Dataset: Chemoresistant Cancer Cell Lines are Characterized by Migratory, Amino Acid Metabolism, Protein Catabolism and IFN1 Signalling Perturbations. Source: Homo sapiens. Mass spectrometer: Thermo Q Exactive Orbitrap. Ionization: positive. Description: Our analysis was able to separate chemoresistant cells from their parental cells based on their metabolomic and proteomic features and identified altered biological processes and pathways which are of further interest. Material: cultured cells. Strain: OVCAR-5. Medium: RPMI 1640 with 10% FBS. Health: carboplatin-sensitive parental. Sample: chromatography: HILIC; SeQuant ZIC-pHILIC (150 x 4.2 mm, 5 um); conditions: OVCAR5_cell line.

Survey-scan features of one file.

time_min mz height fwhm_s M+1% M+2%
15.81 128.916 1.2e6 25 - -
15.81 170.950 1.0e6 56 - -
15.81 144.998 9.2e5 7 - -
15.81 1022.261 6.3e5 17 111 -
15.81 105.199 6.2e5 14 - -
15.81 114.531 5.9e5 29 - -
15.83 957.785 3.0e6 29 - -
15.83 1158.725 2.9e6 31 25 -
15.83 1178.734 2.6e6 23 24 -
15.83 782.774 1.8e6 31 - -
15.83 1125.750 1.5e6 16 - -
15.83 1032.755 1.4e6 7 - -
15.83 1200.725 1.3e6 14 - -
15.83 959.754 1.3e6 5 - -
15.83 1011.268 1.2e6 12 - -
15.83 1180.706 1.2e6 29 - -
15.83 1167.740 1.2e6 14 - -
15.83 314.903 9.6e5 36 - -
15.83 86.536 8.7e5 7 - -
15.84 727.821 3.2e6 30 - -
15.84 636.791 2.4e6 35 - -
15.84 886.795 1.1e6 32 - -
15.84 145.002 1.0e6 11 - -
15.84 236.922 8.8e5 5 - -
15.84 958.287 8.6e5 29 - -
15.84 970.776 7.9e5 31 - -
15.84 866.754 5.6e5 12 - -
15.86 937.777 2.6e6 26 - -
15.86 1189.722 1.9e6 17 - -
15.86 1262.715 1.3e6 13 - -
15.86 1222.721 1.2e6 28 - -
15.86 950.738 9.5e5 14 - -
15.86 823.795 9.4e5 35 - -
15.86 169.980 8.3e5 27 - -
15.86 728.322 7.5e5 16 - -
15.86 360.923 7.3e5 31 - -
15.86 499.829 6.8e5 11 - -
15.87 1198.744 2.8e6 32 - -
15.87 760.792 2.3e6 31 - -
15.87 1116.747 1.5e6 30 - -
15.87 1115.761 1.4e6 28 - -
15.87 147.998 1.4e6 44 - -
15.87 717.331 1.1e6 30 - -
15.87 1190.225 9.9e5 11 - -
15.87 1126.250 9.5e5 12 - -
15.87 466.888 9.2e5 48 - -
15.87 161.128 8.7e5 17 - -
15.87 1075.745 6.0e5 7 - -
15.89 698.794 3.4e6 34 - -
15.89 105.043 3.1e6 71 - -
15.89 1147.732 2.0e6 28 - -
15.89 1105.740 1.8e6 32 - -
15.89 928.759 1.4e6 30 - -
15.89 601.848 1.3e6 31 - -
15.89 1096.722 1.2e6 30 - -
15.89 969.277 1.1e6 30 - -
15.89 706.841 9.1e5 19 - -
15.89 749.802 7.6e5 21 - -
15.89 1034.724 7.2e5 15 - -
15.89 1001.749 6.6e5 16 - -
15.89 104.008 6.5e5 59 - -
15.90 1063.750 1.9e6 29 - -
15.90 832.314 1.4e6 14 - -
15.90 550.871 1.2e6 34 - -
15.90 1095.250 1.2e6 10 - -
15.90 1053.261 1.1e6 30 - -
15.90 916.296 1.1e6 28 62 -
15.90 696.817 8.8e5 5 - -
15.90 896.287 8.7e5 34 - -
15.90 447.850 8.4e5 34 - -
15.90 572.852 8.4e5 34 - -
15.90 95.868 6.1e5 22 - -
15.92 1031.780 1.7e6 32 - -
15.92 192.033 1.5e6 29 - -
15.92 328.842 7.7e5 26 - -
15.92 707.811 7.5e5 13 - -
15.93 614.810 3.5e6 33 - -
15.93 769.811 2.9e6 31 - -
15.93 947.796 1.6e6 33 - -
15.93 801.312 1.5e6 26 - -
15.93 720.775 1.3e6 30 - -
15.93 190.954 1.2e6 45 - -
15.93 718.834 1.2e6 33 - -
15.93 209.973 9.0e5 40 - -
15.93 826.740 7.1e5 14 - -
15.95 811.803 3.2e6 30 - -
15.95 549.869 2.4e6 32 - -
15.95 1021.759 2.3e6 28 - -
15.95 398.885 1.8e6 31 - -
15.95 590.857 1.6e6 30 - -
15.95 804.755 1.4e6 10 - -
15.95 802.814 1.2e6 34 - -
15.95 359.922 1.1e6 34 - -
15.95 107.642 6.4e5 34 - -
15.95 156.985 5.6e5 14 - -
15.96 621.856 2.8e6 29 - -
15.96 853.794 2.6e6 32 - -
15.96 1242.708 2.0e6 33 29 -
15.96 319.904 1.9e6 46 - -
15.96 1137.745 1.8e6 33 - -
15.96 275.914 1.7e6 41 - -
15.96 1032.765 1.6e6 32 - -
15.96 748.331 1.2e6 29 - -
15.96 320.905 1.2e6 36 - -
15.96 88.979 1.2e6 6 - -
15.96 363.244 9.2e5 36 - -
15.96 1000.277 8.2e5 8 - -
15.96 791.794 7.6e5 16 - -
15.96 1251.722 7.5e5 13 - -
15.96 404.735 7.3e5 7 - -
15.96 296.936 6.8e5 14 - -
15.96 548.821 6.3e5 15 - -
15.96 475.828 6.0e5 10 - -
15.96 382.880 5.8e5 28 - -
15.96 832.814 5.6e5 15 - -
15.98 979.767 2.4e6 29 - -
15.98 927.286 1.2e6 8 - -
15.98 706.340 1.2e6 27 - -
15.98 686.330 1.1e6 10 - -
15.98 276.915 1.0e6 47 - -
15.98 126.305 5.8e5 34 - -
15.98 123.862 5.5e5 29 - -
15.99 1074.741 3.4e6 30 - -
15.99 130.958 2.9e6 62 - -
15.99 633.850 2.6e6 31 - -
15.99 999.777 2.6e6 30 - -
15.99 528.888 1.9e6 33 - -
15.99 128.992 1.2e6 13 - -
15.99 696.853 1.1e6 15 - -
15.99 98.311 9.5e5 16 - -
15.99 665.821 8.8e5 30 - -
15.99 233.927 5.9e5 18 - -
16.01 895.785 2.6e6 31 - -
16.01 658.775 1.6e6 34 - -
16.01 404.233 1.6e6 49 - -
16.01 465.887 1.5e6 34 - -
16.01 86.537 9.0e5 24 - -
16.01 833.784 8.1e5 24 - -
16.01 559.857 6.1e5 6 - -
16.02 990.759 3.3e6 32 - -
16.02 915.795 3.1e6 29 - -
16.02 969.779 1.8e6 33 - -
16.02 1138.739 1.1e6 18 - -
16.02 843.805 1.0e6 30 - -
16.02 212.033 7.0e5 16 - -
16.02 168.931 6.2e5 13 - -
16.02 275.940 6.1e5 26 - -
16.02 464.857 5.9e5 11 - -
16.02 464.335 5.6e5 15 - -
16.04 234.894 6.3e5 5 - -
16.04 570.802 5.7e5 6 - -
16.05 297.922 1.9e6 40 - -
16.05 128.970 1.7e6 13 - -
16.05 959.757 1.0e6 8 - -
16.05 675.340 9.2e5 31 - -
16.05 579.866 9.1e5 48 - -
16.05 146.968 7.0e5 9 - -
16.05 145.028 6.7e5 19 - -
16.05 778.901 5.9e5 9 - -
16.07 250.161 1.0e6 53 - -
16.07 381.879 1.0e6 34 - -
16.07 780.833 8.6e5 13 - -
16.08 128.967 1.9e6 13 - -
16.08 128.939 1.7e6 13 - -
16.08 144.998 1.0e6 9 - -
16.08 144.965 1.0e6 13 - -
16.10 902.783 1.3e6 21 - -
16.10 1256.703 1.3e6 15 - -
16.10 955.763 1.1e6 5 - -
16.10 723.827 9.5e5 19 - -
16.10 433.933 8.4e5 15 - -
16.10 661.827 8.3e5 18 - -
16.10 565.890 8.2e5 31 - -
16.10 438.833 8.1e5 17 - -
16.12 1088.736 2.4e6 18 - -
16.12 692.825 1.9e6 15 - -
16.12 1110.716 1.7e6 18 - -
16.12 745.809 1.6e6 17 - -
16.12 787.800 1.3e6 14 - -
16.12 829.790 1.3e6 12 - -
16.12 650.835 1.1e6 19 - -
16.12 703.817 1.1e6 18 - -
16.12 1081.737 8.0e5 16 - -
16.12 1112.736 7.2e5 14 - -
16.12 756.801 6.4e5 7 - -
16.12 924.765 5.9e5 5 - -
16.13 460.841 3.3e6 18 - -
16.13 774.788 3.1e6 14 - -
16.13 942.753 2.8e6 16 - -
16.13 416.851 2.0e6 8 - -
16.13 776.808 1.7e6 20 - -
16.13 646.842 1.5e6 14 - -
16.13 650.787 1.3e6 15 - -
16.13 880.751 9.8e5 19 - -
16.13 805.789 8.7e5 9 - -
16.13 288.905 6.7e5 7 - -
16.13 585.846 6.5e5 9 - -
16.15 398.840 2.9e6 14 - -
16.15 370.013 2.8e6 136 - -
16.15 1004.753 2.7e6 14 - -
